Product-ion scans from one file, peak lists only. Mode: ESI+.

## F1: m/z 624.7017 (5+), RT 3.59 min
mz,rel. int.
226.1558,20
227.1038,100
228.1071,15
238.1185,14
240.0951,21
242.1854,16
247.1064,34
256.1280,15
265.0867,14
265.1192,23
284.1241,16
292.1298,22
384.1521,14
390.1708,17
579.2411,18
636.2604,19
741.3727,15
799.3228,16

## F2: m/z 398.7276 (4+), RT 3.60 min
mz,rel. int.
110.0716,100
120.0810,63
129.1029,70
130.0503,15
136.0622,20
141.1032,15
161.1301,14
183.1490,15
185.0935,18
187.1456,32
201.1250,29
213.0885,25
223.1556,17
226.1558,15
251.1500,23
342.2354,15
354.0945,39
366.1777,15

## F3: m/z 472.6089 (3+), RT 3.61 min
mz,rel. int.
110.0722,32
112.0866,38
115.0870,31
116.0713,41
120.0813,34
129.1020,100
130.0504,21
144.0657,28
158.0929,28
175.1188,80
217.1327,28
226.1555,33
293.1615,24
472.6083,96
488.3201,36
568.2767,29
667.3521,22
732.4435,27

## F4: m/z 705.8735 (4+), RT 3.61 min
mz,rel. int.
200.1397,13
201.1248,28
213.0880,100
215.1030,10
226.1554,34
227.1034,17
229.1201,13
270.1078,14
283.1753,13
284.1241,13
312.1513,20
381.1389,10
426.1984,14
427.1848,22
527.3138,10
728.4341,12
857.4553,10
911.4699,11

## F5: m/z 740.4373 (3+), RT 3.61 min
mz,rel. int.
155.0809,42
159.0772,36
167.0819,28
169.0963,100
185.0932,27
186.1245,25
187.0711,29
195.1120,23
199.1069,47
209.0914,25
212.1031,36
213.0886,43
226.1192,67
226.1549,50
227.1037,56
240.1350,84
258.1063,27
297.1571,23

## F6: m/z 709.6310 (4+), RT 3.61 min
mz,rel. int.
195.1118,18
200.1393,71
201.1249,36
202.0838,25
213.0882,100
226.1187,36
226.1548,55
228.1323,33
240.1350,22
242.1854,18
270.1099,23
274.1844,28
284.1259,38
312.1591,20
426.2030,19
629.3228,22
742.4356,19
871.4792,20

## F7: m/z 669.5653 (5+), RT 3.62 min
mz,rel. int.
270.1091,71
284.1241,50
312.1530,69
341.1430,39
381.1345,39
412.2182,55
426.2010,86
640.3295,74
698.3729,45
728.4360,100
739.4088,38
812.4136,47
825.4445,48
857.4865,71
911.4714,45
925.4872,40
925.9994,46
939.5204,46

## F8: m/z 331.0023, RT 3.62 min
mz,rel. int.
70.0659,4
84.0810,3
86.0971,2
98.9841,100
100.9888,2
176.9889,3
192.0099,2
253.1304,31

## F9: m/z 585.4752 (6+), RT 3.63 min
mz,rel. int.
242.1854,58
251.1501,72
266.1509,34
283.1754,51
284.1241,57
301.0330,42
324.1456,59
326.1723,41
330.1287,38
382.2437,34
412.2186,33
427.1778,100
441.2000,85
476.2699,42
527.3140,72
561.9204,51
579.9302,44
950.5231,39

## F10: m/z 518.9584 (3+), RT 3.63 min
mz,rel. int.
110.0711,28
120.0804,14
129.1020,97
130.0872,12
141.1018,33
147.1131,16
149.0438,27
167.0548,32
169.0968,39
185.0905,12
201.1221,26
213.0856,35
226.1556,34
229.1198,14
240.1346,16
281.0488,19
299.0634,100
344.9772,34

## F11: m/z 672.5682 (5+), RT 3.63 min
mz,rel. int.
240.1351,46
270.1093,79
284.1241,73
312.1516,73
412.2174,72
426.2000,91
473.3488,44
525.3048,45
640.3272,68
705.3796,44
705.8827,48
742.4424,100
775.9039,53
812.4118,46
871.4861,82
911.4827,61
925.4932,51
925.9958,59

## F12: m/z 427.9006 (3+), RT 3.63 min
mz,rel. int.
97.0283,3
104.0530,10
110.0709,22
120.0804,3
129.1020,6
136.0622,100
143.0815,15
173.1281,3
185.0936,5
191.0846,4
201.1220,5
213.0883,9
223.1546,3
251.1489,6
348.0714,7
359.0247,4
366.1760,3
441.2000,3

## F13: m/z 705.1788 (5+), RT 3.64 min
mz,rel. int.
242.1854,49
251.1501,36
260.1978,28
270.1100,33
283.1805,33
301.0442,34
312.1523,65
324.1456,29
426.2031,42
427.1825,100
441.2000,39
527.3179,67
698.3733,31
728.4343,39
753.3920,28
812.4119,33
857.4824,31
911.4700,29

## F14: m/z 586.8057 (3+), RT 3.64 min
mz,rel. int.
127.0867,19
129.1020,100
136.0622,10
136.0758,11
155.0813,13
159.0923,13
167.0800,7
183.1494,10
185.0908,14
187.1075,25
199.1068,12
201.1220,7
213.0856,37
226.1560,21
227.1011,17
251.1500,9
324.1455,8
427.1853,12

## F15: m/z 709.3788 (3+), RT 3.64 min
mz,rel. int.
155.0811,44
175.1188,48
183.1117,29
183.1491,21
185.0905,43
187.0711,30
187.1075,21
200.1398,49
201.1220,23
202.0838,24
213.0855,100
226.1189,34
226.1551,56
228.1330,18
240.0991,20
240.1350,24
274.1871,20
284.1241,25

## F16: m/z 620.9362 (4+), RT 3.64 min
mz,rel. int.
183.1491,21
185.0912,39
187.1075,24
199.1072,22
201.1220,20
213.0853,83
215.1402,19
226.1195,46
226.1557,37
227.1007,20
240.1350,33
244.1311,19
330.8445,54
407.8519,55
446.8868,35
464.8983,37
560.9077,100
578.9269,19

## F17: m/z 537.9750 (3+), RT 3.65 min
mz,rel. int.
120.0803,21
129.1021,100
136.0622,23
149.0440,21
157.1333,27
167.0547,25
185.1286,12
209.0909,14
226.1189,29
281.0490,12
282.0532,12
299.0636,53
300.0602,52
301.0609,25
416.0361,11
570.2894,13
683.3847,13
941.4733,11

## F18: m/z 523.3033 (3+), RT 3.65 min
mz,rel. int.
110.0720,24
120.0813,25
129.1017,100
141.1014,18
144.1029,18
161.1279,20
169.0969,11
200.1397,12
201.1248,26
212.1029,19
213.0876,13
226.1552,32
228.1333,15
229.1190,11
274.2106,15
280.1657,11
343.1610,12
628.3403,12

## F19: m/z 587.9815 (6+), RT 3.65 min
mz,rel. int.
242.1850,72
251.1501,46
256.1632,25
266.1509,27
283.1754,25
312.1533,25
324.1456,39
330.1287,35
427.1747,80
428.1842,26
441.1988,51
472.2783,26
527.3138,100
528.3163,42
753.4142,24
852.4372,37
853.4534,23
866.4472,34

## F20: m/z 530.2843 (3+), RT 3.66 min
mz,rel. int.
110.0711,20
115.0871,8
120.0803,58
129.1021,100
130.0858,10
136.0758,9
141.1018,22
147.1133,17
183.1118,8
185.0909,16
200.1396,10
201.1223,19
213.0853,34
226.1562,28
228.1331,12
235.1053,16
260.1977,8
263.1026,10

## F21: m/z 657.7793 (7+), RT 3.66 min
mz,rel. int.
330.8510,49
412.2186,45
426.2031,58
427.1873,56
560.9208,49
576.3488,66
585.3046,42
640.3287,52
668.3513,37
739.3831,44
745.3980,100
745.7258,44
746.0757,53
785.3885,38
817.5319,38
2625.1709,40
2916.1836,38
3966.4124,45

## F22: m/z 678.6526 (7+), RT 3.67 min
mz,rel. int.
329.1521,38
381.1469,48
384.9617,38
427.1873,100
428.1842,39
640.3287,48
731.3768,80
732.3758,74
775.9059,40
776.4166,39
811.4433,51
925.4841,54
925.9981,55
1030.4895,44
1452.6310,39
1762.6921,46
2069.9819,42

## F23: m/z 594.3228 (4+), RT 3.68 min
mz,rel. int.
167.0824,18
169.0966,17
183.1491,16
185.0934,40
187.1069,56
199.1072,22
200.1395,29
201.1220,28
213.0886,100
226.1551,82
227.1042,33
270.1099,16
283.1753,16
285.0104,21
286.0099,17
355.0709,20
356.0714,21
871.4240,18

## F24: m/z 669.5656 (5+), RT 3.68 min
mz,rel. int.
240.1351,50
270.1100,75
283.1754,54
284.1241,65
312.1533,79
361.0274,52
412.2186,56
426.2031,100
640.3287,70
698.3733,84
698.8688,62
725.3836,50
728.4131,99
812.4119,58
857.4824,84
925.4840,62
939.5145,50
1084.5903,62

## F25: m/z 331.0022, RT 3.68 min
mz,rel. int.
70.0656,3
84.0809,2
98.9841,100
100.9890,2
136.0619,2
176.9886,3
253.1309,24

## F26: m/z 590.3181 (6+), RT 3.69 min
mz,rel. int.
251.1501,54
266.1509,32
270.1100,43
283.1754,40
301.0274,27
307.1175,25
312.1533,30
324.1456,51
326.1723,44
330.1287,32
427.1791,99
441.2000,77
497.2694,25
509.3043,31
526.2626,28
527.3194,100
853.4534,40
967.5153,39

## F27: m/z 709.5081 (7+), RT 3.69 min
mz,rel. int.
341.1845,74
344.1397,70
359.2665,64
427.1873,92
544.2048,65
585.2438,96
642.3162,70
672.3197,93
693.4072,67
700.3787,81
721.3528,81
725.3627,74
769.6562,98
811.4185,69
871.4794,100
907.4658,77
2215.2043,70
2839.1348,69

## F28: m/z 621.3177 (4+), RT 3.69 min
mz,rel. int.
183.1491,18
185.0909,30
199.1072,18
201.1220,18
213.0849,61
215.1402,18
226.1193,48
226.1558,22
231.0760,23
240.1345,38
244.1270,21
330.8444,71
407.8510,51
425.8632,19
446.8858,36
464.8985,38
560.9078,100
578.9269,17

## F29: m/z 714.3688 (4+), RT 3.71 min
mz,rel. int.
199.1069,76
200.1397,30
201.1251,39
211.1452,37
212.1036,23
213.0884,100
215.1030,25
226.1193,31
226.1549,87
227.1037,83
228.1330,34
240.1351,43
260.0897,28
269.1593,45
283.1754,24
284.1241,23
427.1872,24
441.2000,35

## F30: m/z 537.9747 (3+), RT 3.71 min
mz,rel. int.
120.0806,27
129.1020,100
130.0683,14
136.0622,32
149.0458,30
157.1324,17
167.0549,27
213.0852,12
226.1180,19
226.1542,17
281.0480,14
299.0630,71
300.0594,64
301.0609,35
344.9745,13
345.9757,15
416.0375,13
419.8533,19

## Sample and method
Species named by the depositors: Rattus norvegicus
Mass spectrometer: Thermo Q Exactive HF-X Orbitrap
Preparation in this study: Cells washed with PBS, quenched in methanol, extracted with methanol:water 4:1 by freeze-thaw, reconstituted in methanol:water 7:3. HSS T3 reversed-phase UPLC, Q Exactive HF-X, positive and negative ESI, full scan m/z 75-1000 with data-dependent MS2.
Sample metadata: method: positive ion mode, reversed phase HSS T3; chromatography: Reversed phase; ACQUITY UPLC HSS T3 (100 x 2.1mm,1.8um); material: Rat H9C2 cell line
Study: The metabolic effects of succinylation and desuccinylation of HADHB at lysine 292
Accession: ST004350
